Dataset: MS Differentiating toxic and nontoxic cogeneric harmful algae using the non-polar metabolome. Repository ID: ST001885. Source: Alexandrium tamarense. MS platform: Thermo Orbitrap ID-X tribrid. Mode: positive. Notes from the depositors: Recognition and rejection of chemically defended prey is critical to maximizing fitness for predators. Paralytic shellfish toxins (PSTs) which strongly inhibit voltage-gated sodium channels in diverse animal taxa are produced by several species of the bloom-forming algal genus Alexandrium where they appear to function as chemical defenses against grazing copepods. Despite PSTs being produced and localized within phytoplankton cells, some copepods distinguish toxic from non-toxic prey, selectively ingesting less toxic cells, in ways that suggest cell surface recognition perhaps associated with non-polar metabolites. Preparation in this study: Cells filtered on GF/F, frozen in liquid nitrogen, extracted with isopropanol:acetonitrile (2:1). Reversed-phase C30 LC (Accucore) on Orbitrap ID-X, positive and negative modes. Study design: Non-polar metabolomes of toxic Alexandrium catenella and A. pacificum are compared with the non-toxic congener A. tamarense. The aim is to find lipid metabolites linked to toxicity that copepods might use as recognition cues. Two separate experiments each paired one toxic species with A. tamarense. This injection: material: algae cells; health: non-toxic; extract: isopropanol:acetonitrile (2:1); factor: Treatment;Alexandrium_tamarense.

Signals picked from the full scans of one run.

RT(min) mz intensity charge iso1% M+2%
7.97 954.791 1.2e6 1 63 -
7.97 686.612 1.0e6 1 37 -
7.97 1174.880 9.1e5 1 71 37
7.97 1797.492 6.2e5 1 121 -
7.97 1717.526 6.1e5 1 118 -
7.97 930.790 4.3e5 - - -
7.97 756.690 3.9e5 - - -
7.98 766.650 2.9e6 1 62 16
7.98 898.786 2.0e6 - - -
7.98 1823.506 1.2e6 1 134 93
7.98 1030.880 9.1e5 1 61 35
7.98 976.833 8.4e5 1 90 -
7.98 974.817 4.7e5 - - -
7.99 1016.864 1.1e6 1 68 -
7.99 807.727 6.6e5 - - -
7.99 993.713 4.1e5 1 67 -
7.99 941.700 8.6e5 1 62 38
7.99 951.741 7.6e5 1 81 35
7.99 962.817 6.4e5 1 61 -
7.99 1828.462 5.2e5 1 142 87
8.00 1162.901 1.6e6 1 92 35
8.00 944.770 8.9e5 - - -
8.00 806.724 7.9e5 - - -
8.00 932.770 5.1e5 1 67 -
8.00 976.744 4.5e5 - - -
8.01 902.760 9.1e5 1 71 -
8.01 1643.087 9.0e5 1 129 97
8.01 413.266 5.3e5 1 40 -
8.01 436.342 4.5e5 - - -
8.02 1186.901 1.5e6 1 77 -
8.02 899.789 1.3e6 - - -
8.02 901.725 4.7e5 - - -
8.02 1115.904 4.6e5 1 32 -
8.02 1143.856 4.2e5 1 72 38
8.02 448.327 4.0e5 - - -
8.03 1702.415 6.5e5 1 122 79
8.04 479.392 1.6e6 1 16 -
8.04 493.408 7.2e5 - - -
8.04 1754.438 3.8e5 1 42 -
8.05 873.774 1.6e6 1 36 -
8.05 1138.901 1.2e6 1 92 -
8.05 1671.445 8.9e5 1 108 86
8.05 856.739 8.9e5 1 64 -
8.05 1697.460 8.3e5 1 133 81
8.05 1676.400 6.1e5 1 118 68
8.05 900.802 6.0e5 1 57 -
8.05 865.669 4.7e5 1 71 -
8.05 1526.140 4.5e5 1 63 -
8.05 886.786 4.5e5 1 84 -
8.05 981.867 3.9e5 1 53 -
8.06 972.802 3.1e6 1 66 17
8.06 1189.920 1.5e6 - - -
8.06 1022.817 1.3e6 1 88 -
8.06 858.755 1.0e6 1 70 21
8.06 1747.476 9.2e5 1 140 -
8.06 1205.851 8.4e5 1 84 35
8.06 1586.482 5.9e5 1 134 -
8.06 1500.124 5.7e5 1 79 38
8.06 1285.993 3.9e5 - - -
8.07 964.833 1.5e6 1 61 -
8.07 906.791 1.3e6 1 62 19
8.07 899.710 1.1e6 1 59 -
8.07 978.849 1.1e6 1 65 -
8.07 1626.384 9.5e5 1 98 68
8.08 1720.467 3.4e6 1 163 -
8.08 908.770 1.5e6 1 59 -
8.08 1621.429 1.1e6 1 129 77
8.08 1164.916 6.1e5 - - -
8.08 1647.443 5.0e5 1 131 -
8.08 1193.872 4.1e5 - - -
8.09 832.739 3.5e6 1 55 13
8.09 956.807 3.2e6 1 76 25
8.09 1791.546 6.2e5 1 116 94
8.09 815.653 5.5e5 1 48 -
8.09 1595.414 5.0e5 1 87 -
8.09 1031.883 3.8e5 - - -
8.10 996.802 3.7e6 1 66 16
8.10 882.755 3.2e6 1 68 17
8.10 948.793 2.4e6 1 26 -
8.10 798.736 6.2e5 - - -
8.10 549.488 6.1e5 1 46 -
8.10 836.771 5.4e5 1 78 -
8.10 1086.870 4.9e5 1 82 -
8.10 1185.001 3.6e5 1 80 -
8.10 1571.413 3.0e6 1 128 58
8.10 1550.353 2.5e6 1 106 50
8.10 1576.369 1.9e6 1 106 55
8.10 1519.382 1.7e6 1 107 58
8.10 1188.916 1.5e6 - - -
8.10 850.786 9.7e5 1 61 -
8.10 1751.476 9.6e5 1 46 28
8.10 1524.338 8.5e5 1 137 51
8.10 495.441 7.1e5 1 43 -
8.10 523.472 7.0e5 - - -
8.10 867.667 3.8e5 1 59 -
8.11 922.786 3.4e6 1 81 -
8.11 1603.388 4.5e5 1 69 -
8.11 1165.920 4.4e5 - - -
8.12 1482.273 1.8e6 1 100 49
8.12 1597.428 8.6e5 1 99 51
8.13 1451.301 3.4e6 1 120 59
8.13 1456.257 1.9e6 1 86 34
8.13 929.779 4.4e5 - - -
8.13 928.776 3.9e5 - - -
8.14 849.764 1.1e6 - - -
8.14 773.570 4.6e5 - - -
8.14 1003.772 4.0e5 - - -
8.15 1090.904 1.4e6 1 60 33
8.15 1069.899 7.0e5 - - -
8.15 1536.310 5.9e5 - - -
8.15 1068.895 5.4e5 - - -
8.15 1651.467 5.3e5 - - -
8.15 944.770 4.7e5 - - -
8.16 825.694 3.6e6 - - -
8.16 1529.348 2.4e6 1 100 56
8.16 741.654 2.0e6 1 47 -
8.16 726.643 1.6e6 1 53 100
8.16 742.674 1.6e6 1 56 -
8.16 1623.444 1.0e6 1 109 95
8.16 173.449 1.0e6 - - -
8.16 849.774 9.0e5 - - -
8.16 721.557 8.0e5 - - -
8.16 1731.426 7.6e5 1 91 55
8.16 1132.927 7.2e5 1 67 -
8.16 1118.911 6.0e5 - - -
8.16 361.222 5.6e5 - - -
8.16 1553.348 5.4e5 1 121 -
8.16 1062.870 4.9e5 1 88 -
8.16 1024.833 4.4e5 - - -
8.16 575.503 4.1e5 - - -
8.16 1096.863 4.1e5 - - -
8.16 862.786 4.0e5 - - -
8.17 1508.288 2.9e6 1 109 59
8.17 1074.848 2.4e6 1 69 27
8.17 1579.364 6.7e5 1 128 72
8.17 714.643 5.9e5 1 57 -
8.17 1054.791 4.8e5 - - -
8.17 1681.411 4.4e5 1 137 -
8.17 413.308 3.9e5 - - -
8.18 727.638 3.6e6 1 44 -
8.18 773.705 2.3e6 - - -
8.18 906.840 1.1e6 1 28 -
8.18 876.802 6.5e5 1 77 -
8.18 1660.500 5.2e5 1 135 -
8.18 708.581 4.6e5 - - -
8.19 826.698 1.8e6 1 32 -
8.19 848.770 1.4e6 - - -
8.19 1119.914 7.8e5 - - -
8.20 1053.788 8.8e5 - - -
8.20 1095.860 6.4e5 - - -
8.20 722.560 4.3e5 - - -
8.21 1628.058 4.4e5 1 54 -
8.21 1559.085 3.8e5 - - -
8.21 1584.098 3.8e5 1 91 97
8.21 1794.485 3.2e6 1 138 -
8.21 1191.936 1.1e6 - - -
8.21 1088.885 1.0e6 - - -
8.21 1202.911 9.0e5 1 56 -
8.21 1555.364 8.6e5 1 146 80
8.21 1821.496 3.7e5 - - -
8.22 1534.304 9.2e5 1 104 -
8.22 1114.901 8.1e5 1 79 -
8.22 1822.497 7.7e5 1 116 -
8.22 1560.319 7.0e5 1 101 72
8.22 1214.932 5.7e5 1 84 -
8.22 1166.932 5.4e5 1 75 -
8.22 1605.379 4.2e5 1 132 83
8.23 877.726 3.7e6 1 55 18
8.23 904.776 2.4e6 1 62 21
8.23 900.802 1.7e6 1 71 22
8.23 972.802 6.6e5 1 79 -
8.23 959.746 4.4e5 - - -
8.24 950.817 1.7e6 - - -
8.24 950.805 8.2e5 - - -
8.24 1706.446 7.3e5 1 123 98
8.24 1649.460 5.6e5 1 159 61
8.25 928.833 7.7e5 1 48 -
8.25 964.833 4.2e5 - - -
8.26 888.802 1.6e6 1 43 -
8.26 551.503 1.5e6 1 31 -
8.26 1827.538 1.2e6 1 160 -
8.26 919.698 6.3e5 - - -
8.26 1216.947 5.7e5 - - -
8.26 1009.889 5.7e5 - - -
8.26 1646.278 5.4e5 1 113 71
8.26 577.519 5.4e5 - - -
8.27 902.817 2.5e6 1 59 -
8.27 950.817 2.5e6 1 57 -
8.27 978.849 1.2e6 1 72 -
8.27 1140.916 1.2e6 1 97 -
8.27 856.775 9.0e5 - - -
8.27 887.782 8.2e5 1 77 -
8.27 867.684 6.6e5 - - -
8.27 623.504 6.5e5 - - -
8.27 901.787 5.9e5 - - -
8.27 1699.475 5.6e5 1 64 -
8.27 938.800 3.9e5 - - -
8.28 1730.446 2.4e6 - - -
8.28 1732.453 1.7e6 1 35 20
8.28 1756.462 1.5e6 1 124 74
8.28 1680.431 1.4e6 1 115 63
8.28 1806.478 8.7e5 1 141 86
8.28 1089.889 8.3e5 - - -
8.28 910.786 6.2e5 1 80 -
8.28 829.729 5.8e5 - - -
8.28 574.491 5.5e5 - - -
8.28 1833.497 4.6e5 - - -
8.29 173.448 1.2e6 - - -
8.29 573.488 8.9e5 - - -
8.29 809.743 7.6e5 - - -
8.29 1217.951 5.4e5 - - -
8.29 918.703 5.0e5 - - -
8.30 870.755 2.9e6 1 58 -
8.30 952.833 1.9e6 1 81 -
8.30 938.817 9.4e5 1 86 -
8.30 937.797 7.3e5 - - -
8.30 969.713 7.0e5 1 48 -
8.31 1731.450 2.7e6 - - -
8.31 173.449 1.2e6 - - -
8.31 1780.462 1.1e6 1 166 -
8.31 1735.519 1.0e6 1 118 107
8.31 1190.932 1.0e6 - - -
8.31 808.739 8.1e5 - - -
8.31 782.724 6.6e5 1 47 -
8.32 1734.518 5.5e5 - - -
8.33 1152.895 1.5e6 1 108 43
8.33 926.808 1.2e6 - - -
8.33 917.700 7.4e5 - - -
8.33 908.807 4.7e5 1 75 -
8.34 1192.948 1.5e6 1 78 40
8.34 834.755 1.1e6 1 56 -
8.34 1896.516 4.8e5 1 150 -
8.34 464.373 3.8e5 - - -
8.34 1240.948 3.7e5 1 82 -
8.35 1868.504 2.1e6 1 141 -
8.35 1242.963 5.3e5 - - -
8.35 1169.951 4.3e5 - - -
8.35 1939.582 4.1e5 1 118 110
8.35 977.828 3.9e5 - - -
8.35 1198.907 3.8e5 1 47 -
8.35 1058.911 3.7e5 1 78 -
8.36 979.772 8.7e5 1 75 24
8.36 1044.896 5.5e5 1 55 45
8.37 953.757 2.7e6 1 67 21
8.37 1018.880 1.5e6 1 74 29
8.37 1032.895 1.2e6 1 68 25
8.37 998.817 1.0e6 1 69 -
8.38 1142.932 9.7e5 1 83 -
8.39 413.266 1.3e6 1 27 -
8.41 929.757 1.4e6 1 64 21
8.41 1008.896 5.9e5 1 81 26
8.41 301.141 5.2e5 1 17 -
8.41 1095.856 4.9e5 1 90 41
8.42 877.726 1.4e6 1 64 19
8.42 903.741 1.3e6 1 63 22
8.42 968.864 1.0e6 1 74 27
8.42 994.880 8.1e5 1 64 26
8.42 1005.788 7.4e5 1 63 31
8.42 982.880 6.4e5 1 85 31
8.42 1126.880 4.6e5 1 97 51
8.42 1243.967 3.8e5 - - -
8.43 942.849 1.2e6 1 67 -
8.43 956.864 8.9e5 1 63 -
8.45 1092.908 4.5e5 - - -
8.45 924.838 4.2e5 1 61 -
8.45 1677.491 3.7e5 1 86 -
8.46 860.770 9.3e5 1 58 -
8.46 804.744 5.5e5 1 69 -
8.47 878.817 1.7e6 1 81 -
8.47 523.472 1.4e6 1 46 -
8.47 549.488 1.0e6 1 56 -
8.47 895.697 8.6e5 1 53 -
8.47 577.519 7.8e5 1 46 -
8.47 876.802 7.7e5 - - -
8.47 843.684 7.6e5 1 52 -
8.48 864.802 9.1e5 1 67 -
8.48 173.448 7.5e5 - - -
8.48 1213.032 5.5e5 1 90 47
8.48 836.770 4.5e5 1 67 -
8.48 1659.481 4.4e5 1 95 42
8.48 859.715 3.7e5 - - -
8.49 974.817 2.4e6 1 76 32
8.49 1606.415 2.2e6 1 130 74
8.49 910.786 8.6e5 1 64 25
8.49 1024.833 7.9e5 1 98 -
8.49 1031.672 3.9e5 - - -
8.50 1090.901 2.2e6 1 72 -
8.50 1942.523 1.4e6 1 186 -
8.50 1575.445 1.1e6 1 105 54
8.50 1971.534 8.3e5 1 93 70
8.50 1115.904 5.6e5 - - -
8.50 1280.958 5.0e5 1 106 -
8.50 1218.963 4.2e5 - - -
8.51 1140.917 1.6e6 1 80 -
8.51 916.797 1.4e6 1 74 -
8.51 858.791 4.1e5 1 58 -
8.51 1970.535 3.9e5 - - -
8.52 1653.491 2.7e6 1 114 66
8.52 1658.446 1.3e6 1 119 67
8.52 882.791 4.8e5 1 69 -
8.53 1680.510 2.7e6 1 67 29
8.53 906.791 8.4e5 1 60 -
8.53 900.801 5.0e5 - - -
8.53 930.849 4.3e5 - - -
8.54 958.880 3.1e6 1 62 25
8.54 1068.916 6.2e5 1 59 20
8.54 921.713 4.6e5 1 68 -
8.54 551.503 4.2e5 - - -
8.55 972.802 3.0e6 1 76 -
8.55 1705.522 1.2e6 1 129 79
8.55 901.797 5.9e5 1 62 19
8.55 890.817 5.4e5 1 67 -
8.56 1679.507 2.2e6 - - -
8.56 1092.916 1.8e6 1 86 36
8.56 1684.462 1.5e6 1 88 64
8.56 1116.916 1.4e6 1 84 22
8.56 902.817 1.3e6 1 76 -
8.56 1710.478 7.4e5 1 132 72
8.56 575.503 4.5e5 - - -
8.56 1244.003 3.8e5 1 60 33
8.56 869.700 7.8e5 1 57 24
8.56 1097.872 5.8e5 1 84 35
8.57 1142.932 2.0e6 1 76 25
8.57 1245.983 6.5e5 1 35 -
8.57 1162.995 4.5e5 1 56 26
8.58 1147.887 5.8e5 1 82 -
8.58 1220.979 5.5e5 1 70 35
8.58 436.342 5.3e5 - - -
8.58 1244.979 4.9e5 - - -
8.59 728.659 1.4e6 1 50 13
8.60 1626.144 7.4e5 1 108 81
8.60 1170.963 5.7e5 1 81 37
8.60 1121.872 4.6e5 - - -
8.61 1154.911 2.0e6 1 91 30
8.62 1133.851 1.5e6 1 74 35
8.62 830.760 7.2e5 1 55 16
8.63 1198.974 5.5e5 1 83 33
8.63 1212.989 4.4e5 1 76 43
8.65 900.801 1.2e6 1 54 31
8.65 862.786 4.3e5 1 57 -
8.67 884.806 1.2e6 1 69 23
8.67 955.772 8.9e5 1 57 19
8.67 1078.895 8.8e5 1 70 36
8.67 1020.895 4.9e5 1 65 34
8.67 1731.537 3.9e5 1 130 96
8.67 1034.911 3.7e5 1 97 27
8.67 901.796 6.3e5 1 60 22
8.68 974.817 1.8e6 1 74 22
8.68 836.770 1.7e6 1 58 15
8.68 902.817 1.6e6 1 85 24
8.68 1781.553 9.4e5 1 142 87
8.68 1786.509 6.9e5 1 104 71
8.68 930.848 5.4e5 1 55 -
8.68 895.715 4.8e5 1 69 -
8.69 898.786 1.1e6 1 67 -
8.69 945.731 6.9e5 1 60 47
8.69 1831.569 6.3e5 1 125 77
8.69 980.864 4.3e5 1 64 43
8.70 810.755 7.7e5 1 45 19
8.70 966.848 3.9e5 - - -
8.72 754.729 6.6e5 1 54 18
8.72 1034.854 4.2e5 1 58 26
8.73 1196.978 4.8e5 1 101 -
8.73 868.740 3.6e5 - - -
8.74 1007.804 1.2e6 1 73 32
8.74 1005.858 5.6e5 - - -
8.75 1072.927 6.1e5 1 87 30
8.75 1086.943 5.2e5 1 77 24
8.76 981.788 2.7e6 1 67 24
8.76 1046.911 1.8e6 1 72 31
8.76 1060.927 1.4e6 1 78 27
8.76 1145.951 1.3e6 1 33 -
8.76 301.141 5.2e5 - - -
8.77 806.760 3.9e5 1 58 -
8.78 1070.932 8.4e5 1 76 24
8.78 1149.903 4.1e5 1 91 -
8.79 1144.948 1.5e6 - - -
8.79 1120.947 1.1e6 1 82 30
8.79 1123.888 6.9e5 1 82 -
8.79 1118.932 2.3e6 - - -
8.79 369.352 2.1e6 1 28 -
8.79 1416.159 1.4e6 1 101 50
8.79 719.574 1.1e6 1 54 19
8.79 1094.932 1.1e6 1 71 -
8.79 1042.901 4.0e5 1 68 -
8.80 1194.964 8.5e5 1 83 -
8.80 1189.011 4.2e5 1 104 -
8.80 1239.026 3.9e5 1 81 44
8.81 1168.948 2.9e6 1 79 -
8.81 226.951 4.7e5 - - -
8.81 1000.833 4.3e5 1 61 -
8.82 413.266 1.6e6 1 28 -
8.82 1173.903 6.7e5 - - -
8.82 1044.917 3.9e5 1 86 -
8.83 926.817 1.0e6 1 71 24
8.85 900.802 2.6e6 1 58 15
8.85 1547.371 5.4e5 1 100 66
8.85 1552.326 3.9e5 1 131 90
8.86 881.757 3.2e6 1 61 22
8.86 960.895 2.7e6 1 62 25
